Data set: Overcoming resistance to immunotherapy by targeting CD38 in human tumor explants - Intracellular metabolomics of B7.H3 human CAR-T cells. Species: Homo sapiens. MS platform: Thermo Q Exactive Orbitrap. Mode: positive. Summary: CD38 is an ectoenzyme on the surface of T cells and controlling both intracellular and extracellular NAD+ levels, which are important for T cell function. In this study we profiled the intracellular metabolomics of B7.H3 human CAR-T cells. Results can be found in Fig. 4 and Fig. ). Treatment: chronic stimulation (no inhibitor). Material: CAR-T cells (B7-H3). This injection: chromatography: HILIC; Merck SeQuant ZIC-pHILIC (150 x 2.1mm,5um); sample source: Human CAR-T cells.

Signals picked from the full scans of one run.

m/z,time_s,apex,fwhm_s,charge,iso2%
149.053,105,2.9e5,6,-,-
300.290,105,2.5e5,21,-,-
520.510,105,2.3e5,13,-,-
353.267,105,2.2e5,15,-,-
383.331,105,2.1e5,13,-,-
441.208,106,1.4e6,15,1,-
367.246,106,1.1e6,15,1,-
369.352,106,8.5e5,24,-,-
453.168,106,7.3e5,15,-,-
397.201,106,6.9e5,16,1,-
275.113,106,6.6e5,12,-,-
535.217,106,6.1e5,16,-,-
519.186,106,5.1e5,15,-,-
331.003,106,4.0e5,12,-,-
440.213,106,3.1e5,17,-,-
383.218,106,3.1e5,22,-,-
369.264,106,3.0e5,15,-,-
572.336,106,2.9e5,15,-,-
404.301,106,2.8e5,16,-,-
149.065,106,2.4e5,15,-,-
299.062,106,2.3e5,16,-,-
322.201,106,2.2e5,12,-,-
299.149,106,2.0e5,15,-,-
458.235,107,1.6e6,16,1,-
327.008,107,1.3e6,13,-,-
345.264,107,1.3e6,16,1,-
120.089,107,6.5e5,15,-,-
343.188,107,4.8e5,12,-,-
404.219,107,3.8e5,13,-,-
305.175,107,3.7e5,20,-,-
271.227,107,3.2e5,14,-,-
392.255,107,2.8e5,9,-,-
297.243,107,2.7e5,13,-,-
596.364,107,2.6e5,6,-,-
378.266,107,2.6e5,8,-,-
343.132,107,2.3e5,10,-,-
135.081,108,1.7e6,17,-,-
105.034,108,1.6e6,21,-,-
371.047,108,7.8e5,12,-,-
353.079,108,2.9e5,13,-,-
